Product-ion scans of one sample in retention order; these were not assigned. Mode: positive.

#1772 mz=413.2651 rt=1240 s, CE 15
* 140.960  56
* 178.050  79
* 197.899  31
* 204.836  41
* 206.821  31
* 235.868  88
* 241.011  38
* 251.817  36
* 256.850  32
* 256.997  54
* 258.040  54
* 262.775  35
* 281.804  71
* 283.815  47
* 290.804  36
* 293.710  100
* 295.801  33
* 304.754  32
* 304.788  35
* 307.783  32
* 309.796  36
* 313.848  38
* 324.255  46
* 325.793  36
* 326.810  42
* 327.803  51
* 327.812  37
* 342.773  76
* 350.766  38
* 352.827  50
* 353.760  32
* 356.774  40
* 358.818  82
* 369.832  36
* 387.332  46
* 397.187  43

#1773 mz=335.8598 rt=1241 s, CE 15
* 140.136  29
* 140.961  43
* 142.095  29
* 148.062  77
* 162.952  43
* 179.883  41
* 197.823  49
* 199.249  28
* 201.888  40
* 204.849  29
* 205.836  55
* 205.907  28
* 205.966  32
* 206.906  42
* 207.781  43
* 208.253  29
* 214.920  69
* 218.824  29
* 220.926  38
* 224.909  32
* 224.914  100
* 230.899  51
* 233.060  28
* 233.842  34
* 252.832  38
* 255.846  51
* 260.816  28
* 263.854  29
* 270.798  40
* 280.828  32
* 288.855  45
* 289.853  34
* 290.863  40
* 294.840  37
* 300.856  61
* 309.130  29

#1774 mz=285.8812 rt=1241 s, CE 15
* 110.954  4
* 136.949  6
* 144.864  9
* 149.907  6
* 150.921  5
* 182.907  4
* 192.873  9
* 193.875  5
* 194.884  7
* 197.856  4
* 205.105  8
* 206.881  5
* 208.863  11
* 209.874  100
* 210.868  16
* 210.874  22
* 210.884  8
* 211.871  9
* 211.884  5
* 212.871  8
* 212.888  4
* 227.881  15
* 227.992  5
* 229.872  28
* 229.894  15
* 229.965  4
* 230.871  5
* 231.826  6
* 232.903  6
* 238.898  5
* 239.845  8
* 245.887  5
* 250.898  15
* 254.914  4
* 265.888  5
* 273.132  7

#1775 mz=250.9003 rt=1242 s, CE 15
* 116.902  31
* 116.933  31
* 122.073  31
* 132.900  31
* 132.908  38
* 133.905  46
* 149.901  35
* 151.920  77
* 152.920  48
* 153.901  94
* 166.936  31
* 167.860  31
* 169.102  29
* 169.879  60
* 169.886  96
* 171.052  31
* 174.902  33
* 178.912  33
* 185.883  42
* 192.871  100
* 214.075  33

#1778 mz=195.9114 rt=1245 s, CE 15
* 132.906  100

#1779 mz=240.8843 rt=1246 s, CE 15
* 160.925  100

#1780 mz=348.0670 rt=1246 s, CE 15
* 119.035  9
* 136.059  8
* 137.060  10
* 149.905  16
* 158.949  19
* 202.833  16
* 202.839  13
* 204.834  100
* 205.143  9
* 206.228  10
* 211.852  13
* 215.866  12
* 217.830  11
* 222.842  16
* 222.851  15
* 227.883  18
* 228.166  40
* 230.838  11
* 234.833  11
* 235.844  13
* 249.836  68
* 258.858  9
* 266.829  12
* 267.830  30
* 271.844  16
* 275.832  9
* 280.822  9
* 282.821  15
* 283.843  13
* 284.846  15
* 286.099  15
* 286.835  9
* 287.882  10
* 289.847  26
* 293.827  10
* 311.838  16

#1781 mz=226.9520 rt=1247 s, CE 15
* 132.903  59
* 149.911  56
* 169.874  100
* 193.911  41

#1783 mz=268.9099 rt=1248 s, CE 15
* 111.873  42
* 122.949  43
* 127.887  35
* 134.945  59
* 135.005  35
* 135.867  35
* 137.896  28
* 144.082  48
* 145.932  28
* 171.857  58
* 176.883  31
* 192.867  28
* 194.088  30
* 196.874  80
* 198.930  37
* 206.896  44
* 208.890  28
* 209.875  52
* 209.899  28
* 210.152  30
* 210.884  26
* 210.921  46
* 245.895  100
* 250.867  35
* 252.939  59

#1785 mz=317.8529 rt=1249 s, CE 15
* 112.902  33
* 119.163  26
* 137.064  22
* 146.961  27
* 149.924  21
* 158.974  21
* 161.071  41
* 167.888  59
* 171.860  21
* 172.994  21
* 182.898  22
* 184.843  26
* 186.873  38
* 188.855  21
* 190.093  29
* 194.827  31
* 194.858  34
* 200.875  53
* 200.886  32
* 204.895  32
* 207.879  26
* 209.834  49
* 211.846  48
* 212.081  31
* 216.834  22
* 217.852  36
* 220.884  21
* 229.864  26
* 234.870  41
* 245.095  25
* 249.833  23
* 256.823  22
* 260.822  25
* 265.326  47
* 267.082  100
* 286.796  29

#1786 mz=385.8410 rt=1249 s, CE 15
* 118.922  84
* 178.994  100
* 193.940  30
* 202.002  56
* 202.833  36
* 203.139  34
* 211.266  27
* 212.857  56
* 225.896  84
* 228.857  30
* 235.799  75
* 248.882  91
* 249.810  42
* 254.861  30
* 255.849  58
* 256.847  41
* 274.860  56
* 275.855  48
* 277.824  47
* 278.301  91
* 280.821  33
* 282.858  36
* 284.868  30
* 297.847  30
* 299.833  30
* 301.217  30
* 313.283  41
* 325.810  33
* 326.836  30
* 329.803  30
* 340.813  36
* 349.835  30
* 351.809  53
* 353.755  34
* 353.789  34
* 353.800  27

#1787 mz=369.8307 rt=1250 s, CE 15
* 128.860  40
* 143.858  33
* 150.041  36
* 178.046  98
* 178.854  47
* 187.197  100
* 191.982  40
* 193.022  51
* 194.891  33
* 196.836  49
* 208.856  42
* 210.842  44
* 220.943  42
* 230.855  47
* 233.838  51
* 237.833  64
* 238.872  47
* 248.833  42
* 249.824  64
* 249.838  33
* 250.968  62
* 263.811  42
* 264.799  33
* 271.848  44
* 275.842  49
* 284.805  36
* 292.969  42
* 296.132  44
* 306.857  58
* 310.804  40
* 311.842  40
* 325.233  33
* 329.818  36
* 329.825  52
* 336.870  49
* 344.187  33

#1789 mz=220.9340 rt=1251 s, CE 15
* 107.122  44
* 111.861  21
* 111.889  55
* 117.085  20
* 124.066  21
* 127.053  21
* 129.942  32
* 130.909  49
* 132.906  31
* 133.912  100
* 138.960  17
* 146.920  34
* 151.923  26
* 153.041  51
* 166.926  28
* 176.110  41
* 180.922  27
* 195.072  36
* 218.916  22

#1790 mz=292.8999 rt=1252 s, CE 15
* 113.963  56
* 114.901  42
* 126.901  40
* 129.880  40
* 136.116  53
* 153.863  35
* 154.899  32
* 168.055  38
* 169.865  55
* 171.859  35
* 176.872  35
* 180.892  35
* 188.863  37
* 192.883  47
* 199.026  33
* 199.887  75
* 205.844  55
* 206.897  72
* 208.860  67
* 209.869  37
* 211.912  35
* 214.882  33
* 216.827  43
* 216.885  45
* 220.874  62
* 221.832  47
* 226.112  42
* 227.887  100
* 230.837  47
* 232.832  34
* 232.840  40
* 246.123  52
* 248.885  33
* 258.897  38
* 260.888  35
* 268.833  38

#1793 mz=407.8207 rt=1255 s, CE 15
* 128.895  47
* 182.987  50
* 186.809  55
* 224.118  42
* 224.910  61
* 226.836  50
* 228.819  36
* 231.049  44
* 243.791  45
* 244.816  36
* 258.794  39
* 258.830  34
* 260.803  47
* 276.793  100
* 279.061  42
* 281.795  66
* 282.849  36
* 283.803  38
* 284.982  34
* 288.833  55
* 290.819  36
* 296.829  38
* 310.314  67
* 310.781  38
* 311.083  84
* 320.774  36
* 324.834  36
* 325.799  45
* 327.816  86
* 329.820  59
* 346.815  58
* 367.804  39
* 370.830  50
* 382.338  41
* 390.764  55
* 391.943  48

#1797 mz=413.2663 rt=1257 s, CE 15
* 114.919  21
* 117.028  20
* 140.956  26
* 171.006  19
* 212.887  25
* 214.830  21
* 217.913  24
* 218.872  25
* 224.276  43
* 234.810  24
* 240.861  25
* 246.827  20
* 246.834  21
* 251.903  21
* 258.841  25
* 264.797  36
* 265.813  100
* 269.812  19
* 276.759  39
* 283.819  23
* 296.768  20
* 318.713  20
* 322.788  43
* 323.823  19
* 326.800  20
* 328.314  20
* 334.785  24
* 336.783  29
* 338.889  19
* 338.912  19
* 350.772  24
* 355.790  34
* 358.771  48
* 377.790  26
* 396.792  25
* 413.267  26

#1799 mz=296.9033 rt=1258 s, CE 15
* 127.886  31
* 144.866  14
* 160.078  15
* 171.859  100
* 172.862  11
* 173.856  18
* 173.875  11
* 174.856  11
* 187.851  14
* 189.869  69
* 189.874  21
* 190.863  11
* 191.834  12
* 192.873  12
* 193.892  11
* 195.246  25
* 198.859  25
* 204.830  15
* 207.883  27
* 207.891  22
* 209.251  16
* 209.866  18
* 209.871  45
* 210.879  10
* 211.868  10
* 213.829  18
* 217.868  11
* 227.887  46
* 228.893  17
* 233.864  15
* 251.867  12
* 255.878  18
* 257.891  13
* 261.844  14
* 262.822  14
* 279.103  14

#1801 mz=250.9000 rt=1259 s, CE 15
* 112.940  28
* 127.885  21
* 128.873  34
* 132.903  100
* 133.024  18
* 133.913  21
* 134.895  17
* 134.905  55
* 134.991  40
* 138.913  19
* 141.862  23
* 149.903  23
* 150.915  81
* 163.916  21
* 167.918  41
* 169.877  22
* 169.929  18
* 170.911  18
* 173.185  29
* 173.796  18
* 173.911  37
* 178.847  16
* 184.930  44
* 190.869  67
* 194.173  21
* 200.933  25
* 202.889  33
* 204.030  23
* 226.965  53
* 240.098  38
* 243.753  18

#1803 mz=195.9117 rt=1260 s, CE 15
* 138.026  55
* 138.967  100
* 140.899  69
* 142.932  70
* 148.912  70
* 177.917  73

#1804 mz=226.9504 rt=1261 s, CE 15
* 117.059  60
* 129.875  41
* 132.904  99
* 132.908  38
* 133.057  32
* 134.892  26
* 140.912  26
* 141.066  60
* 146.959  26
* 149.907  67
* 151.896  56
* 152.912  28
* 156.886  100
* 156.893  28
* 166.931  28
* 167.869  48
* 167.934  37
* 168.926  45
* 169.868  54
* 187.879  28
* 192.942  26
* 207.841  37
* 210.924  50

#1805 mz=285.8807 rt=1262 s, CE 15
* 124.988  9
* 130.897  8
* 140.893  13
* 144.868  9
* 156.099  6
* 158.986  18
* 162.939  6
* 165.954  7
* 169.862  6
* 172.863  6
* 180.874  9
* 180.891  7
* 190.847  6
* 190.896  6
* 192.848  6
* 192.870  20
* 196.889  6
* 204.835  7
* 207.844  6
* 207.875  9
* 209.874  100
* 210.871  11
* 210.877  25
* 210.886  7
* 211.868  17
* 212.868  23
* 218.881  7
* 222.899  10
* 224.830  7
* 227.882  42
* 228.882  7
* 229.875  7
* 233.041  7
* 245.891  10
* 248.902  6
* 249.829  8

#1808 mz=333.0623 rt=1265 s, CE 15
* 116.943  65
* 132.907  68
* 143.032  49
* 144.928  32
* 164.948  40
* 167.013  60
* 178.071  32
* 187.833  42
* 188.970  37
* 190.827  42
* 194.871  46
* 194.991  33
* 204.830  32
* 211.820  46
* 212.841  32
* 212.859  58
* 214.904  75
* 217.842  46
* 219.801  39
* 224.828  33
* 227.864  72
* 232.832  74
* 234.854  44
* 249.832  100
* 250.836  77
* 250.916  40
* 251.838  32
* 256.321  33
* 256.850  39
* 271.829  40
* 272.739  47
* 273.867  35
* 275.825  61
* 276.787  39
* 287.849  40
* 311.781  39

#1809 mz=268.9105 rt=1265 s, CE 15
* 118.975  34
* 127.887  67
* 130.874  29
* 132.906  37
* 140.961  31
* 156.901  35
* 171.860  51
* 172.860  47
* 173.062  47
* 173.855  53
* 180.918  34
* 188.928  49
* 189.866  57
* 190.879  61
* 192.830  35
* 198.929  65
* 207.880  53
* 209.869  33
* 210.896  37
* 211.817  47
* 211.885  100
* 212.874  63
* 212.884  67
* 224.912  55
* 225.921  67
* 227.881  33
* 228.090  90
* 234.176  37
* 234.843  53
* 236.901  33
* 236.972  29
* 266.784  51

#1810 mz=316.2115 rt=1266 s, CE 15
* 102.926  76
* 136.883  46
* 152.906  100
* 181.079  51
* 186.878  63
* 188.882  46
* 191.866  37
* 192.848  40
* 192.884  51
* 193.822  49
* 193.852  37
* 194.086  65
* 196.846  70
* 209.837  63
* 209.877  63
* 214.058  67
* 215.826  42
* 216.850  53
* 219.961  100
* 222.947  70
* 226.952  47
* 230.829  42
* 231.756  40
* 232.839  65
* 233.862  60
* 240.838  72
* 242.901  65
* 244.839  47
* 263.832  47
* 264.870  44
* 269.836  67
* 271.833  60
* 280.214  49
* 299.828  40
* 312.927  91
* 313.801  49

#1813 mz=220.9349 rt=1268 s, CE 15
* 112.019  26
* 132.903  39
* 133.911  100
* 133.916  69
* 136.059  13
* 136.064  59
* 149.908  26
* 174.872  27
* 188.779  22
* 204.130  33

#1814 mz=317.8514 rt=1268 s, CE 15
* 129.880  38
* 133.903  24
* 136.073  40
* 140.915  25
* 150.916  22
* 174.878  29
* 180.879  56
* 190.830  90
* 192.903  66
* 194.906  28
* 198.847  62
* 200.864  38
* 206.834  43
* 209.833  46
* 210.838  32
* 212.841  47
* 214.869  44
* 216.853  87
* 216.947  53
* 233.842  24
* 237.910  28
* 242.871  44
* 246.857  25
* 248.881  38
* 256.805  46
* 256.887  26
* 257.865  32
* 258.894  32
* 259.829  28
* 260.809  100
* 262.146  34
* 269.855  38
* 271.830  50
* 273.818  24
* 291.800  37
* 301.135  28

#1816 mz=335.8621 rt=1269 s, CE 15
* 116.934  38
* 120.976  30
* 135.049  44
* 171.856  30
* 181.062  30
* 189.867  68
* 189.880  81
* 190.842  36
* 191.084  44
* 195.117  49
* 198.833  43
* 198.893  41
* 200.864  29
* 202.855  36
* 204.833  65
* 206.900  67
* 207.879  100
* 224.891  30
* 224.909  34
* 234.845  30
* 234.868  30
* 235.874  33
* 237.883  29
* 238.050  30
* 247.900  48
* 247.979  29
* 251.310  30
* 264.834  51
* 271.848  38
* 271.904  89
* 272.861  57
* 272.944  48
* 274.843  67
* 281.840  32
* 295.193  32
* 311.074  36

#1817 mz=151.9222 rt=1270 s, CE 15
* 121.104  100

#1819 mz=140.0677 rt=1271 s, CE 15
* 111.608  50
* 117.831  74
* 118.732  100
* 137.487  66

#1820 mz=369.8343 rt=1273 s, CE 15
* 136.908  32
* 149.027  35
* 152.985  30
* 155.085  62
* 163.992  90
* 173.082  100
* 175.007  54
* 177.097  57
* 179.032  32
* 189.865  41
* 189.872  27
* 204.830  30
* 205.847  27
* 210.843  67
* 224.907  81
* 227.781  30
* 233.083  52
* 233.858  67
* 234.838  70
* 243.864  35
* 248.805  32
* 249.838  32
* 255.879  36
* 261.046  48
* 265.867  41
* 277.957  36
* 278.832  44
* 287.204  29
* 307.944  57
* 310.842  30
* 313.078  38
* 313.801  51
* 318.842  44
* 318.866  33
* 349.028  32
* 351.177  30

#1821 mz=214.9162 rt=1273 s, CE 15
* 140.918  47
* 155.861  100

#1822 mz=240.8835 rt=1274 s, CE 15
* 118.920  82
* 123.183  82
* 173.232  99
* 182.070  100

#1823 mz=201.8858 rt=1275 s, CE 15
* 126.922  100

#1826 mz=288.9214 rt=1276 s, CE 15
* 127.865  14
* 130.830  10
* 131.908  15
* 132.907  12
* 134.889  12
* 143.887  10
* 152.901  18
* 157.866  9
* 157.896  18
* 162.907  13
* 171.861  14
* 179.900  10
* 185.042  13
* 186.878  9
* 193.873  11
* 194.865  13
* 199.257  10
* 201.863  10
* 202.888  9
* 204.811  10
* 206.896  14
* 207.882  15
* 210.873  18
* 212.868  38
* 214.832  23
* 215.821  10
* 216.825  29
* 218.979  13
* 226.883  11
* 228.885  10
* 229.870  100
* 230.840  15
* 230.883  14
* 232.903  11
* 238.857  10
* 241.880  13

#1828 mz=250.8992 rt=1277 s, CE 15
* 118.146  29
* 124.898  33
* 132.905  100
* 133.906  30
* 133.916  35
* 134.919  56
* 140.953  58
* 169.914  29
* 171.870  37
* 172.921  56
* 187.900  54
* 193.907  62
* 193.913  90
* 202.831  27
* 202.869  48
* 204.833  48
* 207.863  29
* 212.884  38
* 216.048  58
* 233.828  54
* 238.288  27

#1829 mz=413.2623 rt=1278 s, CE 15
* 130.024  36
* 140.067  53
* 164.931  44
* 204.830  77
* 204.837  63
* 205.833  86
* 214.913  49
* 228.919  26
* 251.960  36
* 261.748  26
* 262.871  30
* 264.801  91
* 265.810  26
* 266.777  33
* 267.795  32
* 267.811  58
* 269.877  31
* 274.177  31
* 278.752  30
* 280.779  60
* 285.811  35
* 293.827  49
* 301.139  47
* 305.085  31
* 305.900  44
* 306.856  32
* 310.799  35
* 324.228  37
* 326.791  36
* 327.805  27
* 345.816  49
* 354.805  26
* 355.802  80
* 370.787  80
* 372.804  26
* 413.264  100

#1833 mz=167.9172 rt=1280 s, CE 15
* 140.969  100
* 150.904  82

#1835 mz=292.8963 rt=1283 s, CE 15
* 116.930  35
* 122.970  100
* 125.095  69
* 128.875  35
* 128.894  98
* 129.865  35
* 130.068  63
* 133.920  30
* 133.965  37
* 134.906  31
* 140.912  44
* 177.086  31
* 183.035  44
* 186.815  35
* 192.872  37
* 193.127  33
* 194.129  56
* 196.952  37
* 200.064  83
* 202.896  67
* 202.901  41
* 206.897  50
* 207.849  46
* 209.862  39
* 209.872  69
* 218.818  44
* 224.905  96
* 236.890  80
* 237.290  59
* 246.831  39
* 248.971  37
* 252.841  41
* 254.831  31
* 255.878  74
* 269.021  56
* 278.893  35

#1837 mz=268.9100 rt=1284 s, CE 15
* 122.958  64
* 122.970  49
* 125.888  36
* 127.887  31
* 132.903  30
* 161.928  77
* 163.953  43
* 171.856  35
* 174.905  100
* 179.220  72
* 184.933  55
* 187.074  36
* 191.858  42
* 192.868  28
* 196.089  70
* 196.938  30
* 198.933  28
* 209.866  47
* 209.877  32
* 210.877  45
* 210.882  89
* 211.879  28
* 212.887  57
* 219.193  40
* 232.861  28
* 236.855  36
* 240.899  70
* 247.748  89
* 250.090  49
* 252.946  45
* 255.204  70
* 260.016  38
* 267.117  32

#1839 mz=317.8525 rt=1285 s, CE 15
* 113.872  57
* 123.899  46
* 132.095  24
* 132.965  39
* 135.053  25
* 152.872  27
* 168.867  34
* 169.934  27
* 170.860  37
* 173.898  24
* 184.890  39
* 186.857  44
* 186.873  31
* 195.825  34
* 199.838  25
* 203.825  25
* 204.833  32
* 208.864  24
* 211.871  24
* 218.139  47
* 218.819  32
* 226.891  24
* 232.834  64
* 233.833  83
* 233.841  13
* 238.888  100
* 246.823  25
* 251.843  34
* 252.788  24
* 252.900  25
* 254.845  53
* 273.790  25
* 288.811  32
* 301.847  49
* 304.799  32
* 309.985  41

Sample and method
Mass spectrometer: Waters SYNAPT G2-S
